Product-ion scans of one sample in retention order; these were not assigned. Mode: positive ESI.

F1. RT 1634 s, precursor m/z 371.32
[110.99, 9%]
[128.94, 54%]
[146.96, 66%]
[223.14, 2%]
[240.20, 2%]
[240.85, 37%]
[247.00, 2%]
[258.97, 100%]
[290.08, 4%]
[311.11, 41%]
[312.28, 3%]
[313.12, 6%]
[324.95, 2%]
[326.20, 3%]
[327.09, 3%]
[328.12, 4%]
[329.15, 11%]
[340.91, 2%]
[343.00, 3%]
[344.12, 2%]
[352.35, 3%]
[353.23, 12%]
[355.18, 4%]
[371.25, 13%]

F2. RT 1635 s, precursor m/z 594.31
[197.08, 12%]
[212.33, 13%]
[217.11, 16%]
[287.55, 19%]
[311.06, 13%]
[332.25, 11%]
[349.39, 15%]
[381.83, 17%]
[384.97, 13%]
[407.40, 24%]
[427.49, 11%]
[433.18, 14%]
[453.48, 11%]
[463.31, 17%]
[473.49, 20%]
[489.25, 35%]
[495.68, 18%]
[508.88, 16%]
[511.35, 26%]
[512.34, 63%]
[513.41, 12%]
[526.34, 11%]
[533.58, 11%]
[534.50, 45%]
[535.40, 16%]
[548.27, 36%]
[549.87, 9%]
[550.71, 29%]
[551.34, 16%]
[552.06, 12%]
[556.12, 11%]
[558.36, 11%]
[560.97, 16%]
[575.22, 24%]
[576.08, 65%]
[576.80, 100%]

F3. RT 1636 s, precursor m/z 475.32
[249.19, 4%]
[260.01, 2%]
[267.18, 2%]
[296.12, 2%]
[297.03, 2%]
[329.39, 1%]
[333.30, 1%]
[337.50, 1%]
[357.10, 1%]
[362.42, 1%]
[364.53, 1%]
[376.50, 1%]
[389.14, 1%]
[392.01, 1%]
[392.56, 2%]
[393.25, 3%]
[406.84, 2%]
[414.31, 19%]
[415.34, 10%]
[416.17, 1%]
[417.11, 1%]
[418.27, 2%]
[419.15, 2%]
[431.13, 4%]
[432.30, 11%]
[433.26, 9%]
[433.99, 1%]
[439.33, 4%]
[445.25, 1%]
[446.22, 2%]
[447.33, 3%]
[448.21, 2%]
[456.41, 9%]
[457.36, 17%]
[458.34, 2%]
[475.29, 100%]

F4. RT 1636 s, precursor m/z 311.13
[135.01, 5%]
[142.84, 100%]
[148.93, 6%]
[191.07, 2%]
[228.26, 6%]
[242.97, 4%]
[262.00, 3%]
[293.08, 5%]
[311.15, 25%]

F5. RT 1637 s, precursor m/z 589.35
[267.26, 11%]
[279.13, 14%]
[281.41, 28%]
[293.22, 7%]
[307.21, 100%]
[308.46, 54%]
[328.33, 9%]
[340.48, 12%]
[411.04, 20%]
[420.44, 11%]
[423.31, 9%]
[424.49, 10%]
[441.09, 8%]
[452.90, 16%]
[469.14, 14%]
[475.33, 16%]
[483.00, 8%]
[489.03, 14%]
[507.27, 15%]
[521.06, 23%]
[528.45, 26%]
[529.29, 24%]
[530.55, 7%]
[533.45, 8%]
[542.17, 9%]
[543.27, 26%]
[545.23, 14%]
[546.40, 13%]
[548.65, 10%]
[552.25, 9%]
[557.56, 8%]
[560.89, 11%]
[570.69, 41%]
[571.39, 41%]
[572.41, 31%]
[589.39, 21%]

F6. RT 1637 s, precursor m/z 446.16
[195.20, 9%]
[209.18, 8%]
[233.36, 7%]
[238.07, 7%]
[272.22, 7%]
[278.26, 9%]
[279.10, 23%]
[284.16, 55%]
[295.21, 9%]
[311.33, 15%]
[333.16, 9%]
[336.46, 14%]
[357.41, 22%]
[364.36, 21%]
[371.32, 14%]
[372.97, 10%]
[374.13, 12%]
[376.22, 8%]
[378.62, 13%]
[389.13, 22%]
[390.14, 7%]
[393.06, 11%]
[401.13, 18%]
[404.92, 18%]
[409.02, 7%]
[410.24, 19%]
[412.16, 7%]
[413.04, 9%]
[417.33, 11%]
[418.43, 23%]
[419.34, 7%]
[427.21, 61%]
[428.28, 83%]
[429.34, 23%]
[430.08, 18%]
[446.28, 100%]

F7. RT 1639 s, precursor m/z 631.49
[221.16, 7%]
[253.06, 5%]
[301.18, 5%]
[311.13, 13%]
[313.15, 5%]
[319.17, 100%]
[323.94, 12%]
[343.07, 37%]
[344.13, 6%]
[375.18, 47%]
[427.06, 9%]
[453.31, 5%]
[463.02, 10%]
[465.41, 5%]
[475.15, 8%]
[494.67, 7%]
[497.16, 7%]
[515.48, 6%]
[537.31, 7%]
[545.21, 12%]
[550.39, 6%]
[554.57, 7%]
[562.57, 5%]
[569.97, 11%]
[571.20, 19%]
[573.34, 5%]
[577.27, 6%]
[585.40, 4%]
[587.30, 11%]
[588.37, 6%]
[597.52, 12%]
[599.23, 6%]
[603.39, 8%]
[613.28, 62%]
[615.28, 10%]
[631.47, 50%]

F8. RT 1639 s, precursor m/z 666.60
[286.48, 12%]
[331.26, 7%]
[343.27, 15%]
[368.32, 11%]
[389.18, 7%]
[434.30, 7%]
[453.22, 8%]
[461.32, 8%]
[468.58, 6%]
[477.23, 9%]
[489.42, 9%]
[490.12, 14%]
[504.17, 8%]
[516.79, 21%]
[530.89, 17%]
[540.11, 7%]
[540.71, 16%]
[548.34, 12%]
[599.10, 100%]
[602.43, 7%]
[607.45, 41%]
[608.43, 35%]
[609.31, 26%]
[612.03, 7%]
[614.00, 8%]
[618.38, 18%]
[621.00, 22%]
[621.54, 17%]
[631.24, 47%]
[632.22, 26%]
[637.70, 9%]
[638.71, 17%]
[649.30, 32%]
[650.26, 31%]
[658.10, 21%]
[667.00, 7%]

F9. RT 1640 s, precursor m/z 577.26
[311.10, 7%]
[318.77, 3%]
[333.33, 4%]
[341.03, 13%]
[351.24, 100%]
[352.47, 4%]
[398.20, 5%]
[400.26, 4%]
[406.43, 3%]
[423.63, 4%]
[438.42, 3%]
[451.45, 4%]
[456.97, 10%]
[457.49, 18%]
[479.32, 6%]
[481.15, 3%]
[492.95, 6%]
[494.23, 3%]
[495.63, 6%]
[503.40, 3%]
[505.02, 5%]
[508.39, 4%]
[508.92, 5%]
[510.72, 4%]
[517.49, 15%]
[521.20, 13%]
[532.34, 5%]
[533.44, 7%]
[534.29, 8%]
[539.24, 3%]
[541.22, 3%]
[542.54, 5%]
[548.42, 9%]
[558.55, 19%]
[559.26, 90%]
[577.40, 10%]

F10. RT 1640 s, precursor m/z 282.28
[94.96, 4%]
[97.02, 3%]
[108.99, 3%]
[111.08, 4%]
[114.07, 3%]
[120.95, 2%]
[122.98, 5%]
[125.11, 2%]
[128.07, 4%]
[134.16, 2%]
[135.04, 6%]
[136.96, 4%]
[139.15, 3%]
[142.06, 2%]
[149.02, 9%]
[151.07, 3%]
[153.22, 2%]
[156.12, 3%]
[163.08, 8%]
[164.99, 3%]
[170.10, 4%]
[177.05, 6%]
[181.05, 3%]
[184.08, 6%]
[191.16, 5%]
[198.36, 3%]
[212.24, 6%]
[240.23, 3%]
[247.20, 84%]
[264.25, 4%]
[265.15, 100%]
[282.24, 14%]

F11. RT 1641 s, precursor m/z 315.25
[185.01, 19%]
[241.08, 100%]
[258.96, 12%]
[297.18, 3%]
[315.26, 4%]

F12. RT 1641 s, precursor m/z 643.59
[230.04, 26%]
[277.91, 21%]
[285.38, 42%]
[305.17, 22%]
[311.18, 31%]
[357.18, 24%]
[367.46, 32%]
[371.60, 32%]
[382.16, 21%]
[383.32, 89%]
[384.62, 21%]
[387.47, 38%]
[398.95, 71%]
[400.93, 21%]
[428.91, 36%]
[449.32, 22%]
[482.27, 32%]
[486.68, 79%]
[491.32, 36%]
[501.40, 25%]
[510.20, 21%]
[511.15, 23%]
[516.88, 35%]
[536.31, 23%]
[544.31, 28%]
[545.30, 29%]
[562.30, 34%]
[568.60, 21%]
[581.50, 61%]
[582.49, 32%]
[588.43, 36%]
[598.63, 29%]
[609.34, 89%]
[625.84, 25%]
[626.39, 47%]
[627.09, 100%]

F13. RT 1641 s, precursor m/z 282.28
[95.01, 6%]
[95.95, 2%]
[96.97, 2%]
[111.99, 3%]
[113.97, 4%]
[121.10, 3%]
[124.00, 3%]
[128.13, 2%]
[129.08, 2%]
[135.03, 5%]
[137.14, 3%]
[142.15, 4%]
[149.03, 8%]
[150.05, 6%]
[153.05, 2%]
[153.85, 2%]
[156.14, 2%]
[163.05, 3%]
[164.15, 3%]
[170.06, 3%]
[171.11, 3%]
[177.09, 5%]
[178.22, 4%]
[184.10, 3%]
[185.24, 4%]
[192.22, 3%]
[199.10, 3%]
[212.19, 3%]
[213.12, 4%]
[227.12, 5%]
[241.30, 3%]
[242.16, 3%]
[247.15, 15%]
[248.19, 86%]
[265.18, 24%]
[266.18, 100%]

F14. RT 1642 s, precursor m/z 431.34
[227.08, 3%]
[263.10, 4%]
[264.20, 3%]
[290.22, 2%]
[294.91, 18%]
[311.13, 9%]
[313.02, 2%]
[315.12, 2%]
[345.72, 3%]
[350.35, 3%]
[362.75, 26%]
[372.12, 3%]
[373.16, 2%]
[375.02, 2%]
[384.71, 2%]
[388.06, 2%]
[403.30, 3%]
[412.31, 3%]
[413.29, 100%]
[413.85, 4%]
[431.36, 22%]

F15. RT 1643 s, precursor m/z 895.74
[345.17, 1%]
[575.03, 3%]
[629.26, 1%]
[640.78, 2%]
[658.59, 1%]
[691.43, 1%]
[759.01, 1%]
[775.34, 2%]
[778.87, 1%]
[789.03, 1%]
[835.54, 14%]
[836.75, 2%]
[851.33, 1%]
[877.65, 1%]
[895.50, 100%]
[896.10, 20%]

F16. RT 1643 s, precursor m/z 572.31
[215.16, 4%]
[271.17, 10%]
[272.90, 6%]
[289.03, 5%]
[292.90, 5%]
[316.78, 44%]
[317.89, 29%]
[318.86, 100%]
[329.12, 6%]
[344.21, 4%]
[370.23, 4%]
[373.08, 5%]
[402.95, 4%]
[405.06, 9%]
[411.12, 15%]
[414.25, 7%]
[425.62, 7%]
[430.24, 4%]
[431.21, 4%]
[443.74, 4%]
[455.17, 4%]
[470.80, 6%]
[508.06, 5%]
[511.31, 10%]
[512.29, 10%]
[512.90, 6%]
[526.36, 4%]
[528.45, 10%]
[529.43, 4%]
[537.33, 19%]
[543.69, 8%]
[544.34, 7%]
[553.55, 12%]
[554.24, 17%]
[554.97, 37%]
[572.52, 16%]

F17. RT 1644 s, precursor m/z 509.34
[149.19, 5%]
[168.08, 5%]
[175.24, 13%]
[188.25, 5%]
[197.08, 100%]
[212.13, 7%]
[226.16, 7%]
[253.21, 44%]
[313.17, 15%]
[313.72, 25%]
[318.89, 8%]
[335.50, 5%]
[347.11, 12%]
[351.16, 5%]
[358.73, 8%]
[377.47, 5%]
[378.87, 7%]
[390.07, 5%]
[397.23, 7%]
[410.27, 6%]
[411.19, 8%]
[427.32, 11%]
[428.20, 5%]
[449.29, 26%]
[451.35, 10%]
[453.14, 10%]
[453.80, 7%]
[457.46, 5%]
[463.36, 9%]
[467.34, 6%]
[473.37, 12%]
[474.16, 6%]
[490.71, 13%]
[491.37, 74%]
[492.29, 17%]
[509.34, 44%]

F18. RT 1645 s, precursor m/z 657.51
[284.17, 6%]
[295.26, 12%]
[311.30, 27%]
[319.24, 100%]
[320.36, 41%]
[340.35, 6%]
[351.59, 11%]
[353.37, 15%]
[364.49, 9%]
[375.30, 41%]
[376.39, 38%]
[407.39, 6%]
[411.23, 6%]
[415.35, 7%]
[431.49, 14%]
[453.08, 10%]
[496.16, 7%]
[507.16, 6%]
[511.08, 7%]
[522.89, 8%]
[542.14, 9%]
[556.29, 13%]
[580.74, 17%]
[589.92, 14%]
[599.30, 44%]
[600.25, 47%]
[601.11, 7%]
[601.65, 10%]
[605.45, 10%]
[622.15, 11%]
[623.42, 16%]
[630.42, 18%]
[640.30, 40%]
[641.14, 34%]
[645.86, 8%]
[657.44, 14%]

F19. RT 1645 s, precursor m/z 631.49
[243.05, 22%]
[254.01, 13%]
[280.47, 32%]
[308.16, 61%]
[319.21, 100%]
[320.14, 29%]
[352.07, 20%]
[353.22, 37%]
[359.10, 33%]
[375.21, 73%]
[376.18, 52%]
[468.15, 12%]
[469.10, 14%]
[496.43, 37%]
[500.39, 22%]
[502.30, 15%]
[513.29, 23%]
[520.24, 12%]
[527.20, 29%]
[543.43, 14%]
[549.22, 13%]
[555.12, 32%]
[564.80, 33%]
[568.37, 21%]
[570.39, 14%]
[572.38, 14%]
[573.43, 42%]
[586.45, 18%]
[590.43, 16%]
[597.30, 14%]
[604.30, 13%]
[605.25, 13%]
[613.38, 15%]
[614.27, 59%]
[615.29, 35%]
[616.16, 19%]

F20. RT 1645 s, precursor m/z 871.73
[319.32, 7%]
[319.97, 1%]
[375.20, 1%]
[404.29, 1%]
[438.49, 2%]
[499.12, 2%]
[531.58, 5%]
[551.71, 1%]
[561.40, 4%]
[593.03, 7%]
[614.12, 1%]
[614.86, 6%]
[665.56, 1%]
[702.12, 6%]
[702.63, 5%]
[711.12, 1%]
[720.45, 2%]
[726.21, 5%]
[735.12, 2%]
[763.88, 1%]
[781.09, 6%]
[803.06, 2%]
[811.54, 2%]
[824.96, 5%]
[835.06, 4%]
[839.28, 2%]
[843.32, 2%]
[871.40, 60%]
[871.93, 100%]

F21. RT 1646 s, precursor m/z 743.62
[280.99, 9%]
[283.10, 7%]
[318.90, 15%]
[321.27, 22%]
[371.15, 7%]
[386.92, 8%]
[389.32, 9%]
[469.26, 15%]
[470.41, 7%]
[487.00, 13%]
[487.51, 16%]
[491.00, 9%]
[505.30, 9%]
[511.42, 7%]
[545.45, 13%]
[555.14, 8%]
[557.56, 8%]
[565.71, 6%]
[597.59, 7%]
[603.20, 6%]
[606.83, 16%]
[613.10, 11%]
[657.36, 7%]
[663.23, 100%]
[663.77, 9%]
[675.79, 10%]
[684.71, 22%]
[690.64, 16%]
[696.92, 11%]
[697.80, 9%]
[699.28, 9%]
[699.89, 15%]
[715.46, 39%]
[725.27, 77%]
[726.02, 30%]
[726.59, 21%]

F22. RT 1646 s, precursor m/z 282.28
[94.94, 6%]
[96.92, 3%]
[109.04, 3%]
[112.14, 6%]
[124.38, 4%]
[128.08, 3%]
[135.04, 4%]
[135.95, 6%]
[138.01, 5%]
[138.99, 4%]
[140.21, 3%]
[150.12, 9%]
[151.13, 4%]
[153.08, 3%]
[163.29, 3%]
[164.25, 4%]
[165.00, 3%]
[178.33, 5%]
[179.22, 7%]
[183.05, 5%]
[199.06, 3%]
[214.11, 6%]
[225.04, 4%]
[227.17, 4%]
[228.25, 5%]
[242.21, 8%]
[243.07, 5%]
[247.26, 5%]
[248.13, 13%]
[249.24, 91%]
[254.09, 3%]
[256.15, 6%]
[266.20, 25%]
[267.18, 100%]
[268.21, 4%]
[270.04, 4%]

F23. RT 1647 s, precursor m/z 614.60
[251.42, 2%]
[263.12, 3%]
[291.30, 3%]
[292.36, 2%]
[307.26, 100%]
[308.25, 13%]
[329.28, 2%]
[339.30, 2%]
[360.91, 6%]
[478.59, 5%]
[488.80, 2%]
[496.46, 3%]
[510.38, 2%]
[518.18, 3%]
[540.24, 2%]
[596.36, 11%]
[597.34, 8%]
[614.42, 21%]

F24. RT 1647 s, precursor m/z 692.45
[233.18, 7%]
[275.04, 7%]
[305.22, 4%]
[326.95, 12%]
[337.69, 8%]
[368.89, 11%]
[373.07, 12%]
[375.47, 9%]
[385.09, 6%]
[393.92, 9%]
[409.23, 4%]
[411.22, 100%]
[423.99, 7%]
[440.90, 8%]
[469.41, 5%]
[495.22, 5%]
[517.53, 9%]
[530.48, 6%]
[533.33, 10%]
[536.40, 5%]
[563.03, 4%]
[571.76, 4%]
[592.49, 5%]
[598.04, 9%]
[609.48, 9%]
[624.14, 29%]
[624.81, 6%]
[631.65, 5%]
[632.72, 31%]
[633.71, 5%]
[635.53, 5%]
[646.42, 17%]
[655.80, 5%]
[661.20, 6%]
[673.45, 9%]
[674.27, 28%]

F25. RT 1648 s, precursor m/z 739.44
[489.24, 100%]
[490.16, 2%]
[491.27, 36%]
[492.45, 2%]
[656.94, 2%]
[679.71, 2%]
[721.03, 7%]

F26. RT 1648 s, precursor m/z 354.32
[273.11, 5%]
[287.16, 2%]
[295.22, 8%]
[296.14, 9%]
[313.24, 73%]
[314.20, 100%]
[319.37, 3%]
[331.01, 23%]
[332.03, 33%]
[337.39, 3%]
[338.15, 4%]
[354.32, 8%]

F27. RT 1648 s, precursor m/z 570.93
[307.11, 2%]
[316.84, 100%]
[317.84, 3%]
[329.34, 2%]
[353.24, 3%]
[375.22, 2%]
[377.32, 4%]
[385.41, 3%]
[403.16, 6%]
[429.57, 2%]
[442.84, 5%]
[459.16, 2%]
[466.51, 2%]
[488.32, 3%]
[509.42, 3%]
[510.27, 2%]
[511.20, 3%]
[512.55, 8%]
[513.43, 3%]
[525.21, 5%]
[526.52, 6%]
[535.31, 6%]
[541.93, 4%]
[552.14, 4%]
[553.28, 16%]

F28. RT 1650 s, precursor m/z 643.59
[262.60, 19%]
[297.85, 15%]
[323.15, 33%]
[341.26, 29%]
[355.25, 52%]
[391.11, 37%]
[409.26, 16%]
[437.15, 25%]
[442.94, 63%]
[450.88, 22%]
[461.21, 22%]
[471.01, 18%]
[476.01, 20%]
[481.01, 31%]
[490.37, 38%]
[500.95, 15%]
[505.79, 22%]
[506.77, 45%]
[510.62, 19%]
[528.51, 17%]
[531.21, 32%]
[537.26, 45%]
[575.11, 31%]
[578.42, 25%]
[581.35, 17%]
[583.31, 100%]
[596.79, 28%]
[598.21, 25%]
[599.46, 49%]
[601.73, 15%]
[607.32, 17%]
[608.51, 28%]
[616.47, 21%]
[625.30, 74%]
[626.39, 25%]
[643.60, 54%]

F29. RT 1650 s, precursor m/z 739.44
[215.31, 3%]
[477.74, 2%]
[489.27, 94%]
[490.16, 100%]
[491.32, 39%]
[492.29, 50%]
[503.31, 2%]
[604.80, 4%]
[662.86, 3%]
[671.51, 2%]
[672.19, 3%]
[680.43, 3%]
[709.34, 3%]
[712.49, 2%]
[722.38, 9%]

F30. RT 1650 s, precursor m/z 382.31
[117.03, 3%]
[159.12, 16%]
[173.08, 9%]
[185.05, 3%]
[215.23, 2%]
[223.21, 4%]
[258.35, 3%]
[300.19, 100%]
[364.30, 7%]
[365.25, 2%]
[382.33, 29%]

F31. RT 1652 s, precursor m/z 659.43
[259.20, 7%]
[306.18, 13%]
[308.20, 7%]
[309.34, 4%]
[319.21, 8%]
[320.28, 9%]
[333.31, 4%]
[334.70, 3%]
[336.49, 5%]
[339.18, 4%]
[351.47, 17%]
[353.44, 6%]
[357.21, 100%]
[357.77, 2%]
[371.20, 3%]
[375.40, 7%]
[376.34, 3%]
[383.11, 5%]
[431.21, 3%]
[465.00, 2%]
[488.48, 2%]
[499.62, 2%]
[539.18, 2%]
[569.47, 2%]
[586.99, 2%]
[591.19, 2%]
[599.43, 17%]
[601.32, 5%]
[611.25, 2%]
[612.88, 4%]
[616.09, 3%]
[626.56, 3%]
[641.37, 7%]
[642.48, 5%]

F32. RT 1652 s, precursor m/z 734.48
[274.16, 2%]
[365.17, 2%]
[394.21, 4%]
[399.08, 3%]
[431.07, 3%]
[446.39, 2%]
[449.34, 3%]
[495.46, 4%]
[549.21, 2%]
[556.33, 6%]
[558.25, 3%]
[561.16, 3%]
[599.07, 8%]
[615.30, 10%]
[617.56, 2%]
[621.66, 6%]
[647.57, 2%]
[659.60, 3%]
[666.93, 3%]
[674.46, 2%]
[675.36, 100%]
[676.41, 3%]
[689.57, 4%]
[699.04, 4%]
[700.34, 3%]
[717.48, 4%]
[718.66, 2%]
[730.17, 4%]

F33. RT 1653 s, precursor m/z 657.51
[319.22, 100%]
[320.15, 6%]
[343.12, 2%]
[355.40, 2%]
[359.42, 3%]
[373.14, 2%]
[375.18, 38%]
[375.80, 3%]
[377.41, 3%]
[403.26, 2%]
[462.30, 2%]
[491.49, 3%]
[495.32, 2%]
[520.84, 3%]
[546.32, 3%]
[558.87, 3%]
[564.48, 3%]
[567.52, 2%]
[569.24, 3%]
[570.31, 2%]
[572.74, 4%]
[581.37, 4%]
[589.17, 7%]
[589.82, 3%]
[598.52, 4%]
[599.38, 34%]
[600.23, 7%]
[610.58, 5%]
[613.51, 4%]
[614.53, 11%]
[622.32, 4%]
[625.33, 2%]
[630.22, 3%]
[639.22, 16%]
[640.45, 6%]
[657.39, 51%]

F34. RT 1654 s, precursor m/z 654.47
[201.05, 10%]
[236.70, 9%]
[283.03, 17%]
[288.97, 8%]
[299.27, 26%]
[317.27, 15%]
[335.12, 11%]
[351.51, 9%]
[372.25, 10%]
[379.27, 10%]
[383.05, 16%]
[425.76, 10%]
[427.25, 9%]
[443.50, 10%]
[486.75, 12%]
[494.09, 10%]
[502.45, 10%]
[522.24, 12%]
[526.40, 14%]
[540.43, 19%]
[541.31, 9%]
[554.02, 12%]
[591.28, 26%]
[592.12, 8%]
[594.26, 29%]
[595.20, 22%]
[605.47, 8%]
[608.48, 10%]
[609.35, 13%]
[613.00, 14%]
[618.63, 20%]
[621.88, 26%]
[635.66, 10%]
[636.37, 35%]
[637.40, 17%]
[654.51, 100%]

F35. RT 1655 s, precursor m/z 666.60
[255.24, 9%]
[332.34, 9%]
[339.25, 7%]
[371.30, 10%]
[373.31, 14%]
[382.98, 8%]
[400.57, 7%]
[407.24, 7%]
[409.40, 6%]
[412.51, 8%]
[453.18, 19%]
[479.99, 6%]
[481.45, 9%]
[487.58, 8%]
[498.82, 10%]
[523.66, 10%]
[528.22, 9%]
[530.59, 13%]
[546.23, 14%]
[547.44, 50%]
[568.57, 16%]
[581.53, 6%]
[583.65, 17%]
[605.28, 11%]
[606.49, 36%]
[607.38, 100%]
[608.56, 16%]
[617.06, 29%]
[620.50, 16%]
[623.00, 9%]
[634.95, 20%]
[648.05, 18%]
[648.69, 29%]
[649.40, 17%]
[651.64, 6%]
[666.53, 38%]

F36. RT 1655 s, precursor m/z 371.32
[108.95, 3%]
[110.91, 12%]
[128.93, 52%]
[146.84, 63%]
[167.27, 2%]
[202.98, 2%]
[220.05, 4%]
[234.93, 4%]
[240.37, 12%]
[240.94, 41%]
[243.24, 2%]
[249.14, 2%]
[253.24, 3%]
[258.90, 100%]
[290.25, 4%]
[309.33, 3%]
[312.33, 2%]
[329.12, 22%]
[330.15, 4%]
[343.13, 4%]
[344.15, 4%]
[352.59, 2%]
[353.26, 11%]
[354.12, 4%]
[355.06, 32%]
[371.32, 21%]

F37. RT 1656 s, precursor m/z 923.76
[301.22, 2%]
[318.94, 1%]
[358.96, 1%]
[455.26, 2%]
[513.61, 2%]
[575.60, 2%]
[621.41, 4%]
[627.40, 2%]
[639.40, 3%]
[640.48, 6%]
[641.11, 1%]
[641.64, 1%]
[665.40, 2%]
[686.26, 2%]
[708.70, 1%]
[719.69, 1%]
[725.41, 1%]
[743.38, 2%]
[745.29, 1%]
[747.01, 1%]
[787.30, 1%]
[803.34, 6%]
[805.20, 1%]
[833.11, 1%]
[854.40, 5%]
[862.72, 2%]
[863.41, 32%]
[864.03, 2%]
[865.79, 1%]
[872.83, 1%]
[877.16, 1%]
[887.21, 3%]
[896.61, 1%]
[905.58, 2%]
[923.59, 100%]

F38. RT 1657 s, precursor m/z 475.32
[200.07, 1%]
[235.19, 1%]
[259.91, 3%]
[261.33, 1%]
[293.25, 1%]
[294.04, 1%]
[295.29, 1%]
[318.00, 1%]
[320.09, 1%]
[334.07, 1%]
[346.69, 1%]
[348.20, 1%]
[350.36, 1%]
[364.84, 2%]
[383.25, 1%]
[391.31, 1%]
[392.17, 3%]
[394.41, 4%]
[406.97, 1%]
[413.34, 1%]
[414.29, 11%]
[415.23, 6%]
[419.29, 2%]
[421.67, 1%]
[431.12, 2%]
[432.24, 10%]
[433.20, 8%]
[439.36, 2%]
[440.21, 1%]
[443.35, 1%]
[448.32, 1%]
[455.14, 1%]
[456.21, 2%]
[457.36, 13%]
[458.35, 4%]
[475.33, 100%]

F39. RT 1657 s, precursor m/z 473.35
[134.99, 7%]
[295.19, 20%]
[390.03, 2%]
[391.16, 3%]
[392.24, 5%]
[413.28, 89%]
[427.07, 5%]
[429.13, 3%]
[431.19, 100%]
[453.55, 4%]
[454.23, 4%]
[455.31, 12%]
[456.28, 4%]
[473.34, 19%]

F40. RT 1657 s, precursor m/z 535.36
[185.23, 16%]
[263.06, 18%]
[298.94, 25%]
[300.03, 14%]
[323.19, 22%]
[355.25, 22%]
[366.90, 25%]
[370.36, 15%]
[373.38, 17%]
[374.80, 25%]
[375.38, 16%]
[376.76, 13%]
[377.47, 16%]
[404.42, 15%]
[407.37, 32%]
[408.45, 22%]
[434.50, 12%]
[447.33, 19%]
[449.16, 25%]
[450.52, 12%]
[452.47, 50%]
[463.20, 14%]
[467.03, 38%]
[471.31, 37%]
[475.39, 82%]
[476.08, 27%]
[477.30, 61%]
[491.56, 14%]
[493.33, 20%]
[501.17, 15%]
[503.45, 12%]
[516.16, 53%]
[517.05, 100%]
[517.59, 18%]
[518.48, 65%]
[535.47, 91%]

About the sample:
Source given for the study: sea water
Instrument: TSQ Vantage (Thermo Scientific)
Method: reverse phase LC, TSQ Vantage SRM, ESI
Setting: coastal bay, surface water
Material: surface seawater
Title: MetaboLights MTBLS293 - GNPS Metabolites from surface seawater collected in Narragansett Bay
Accession: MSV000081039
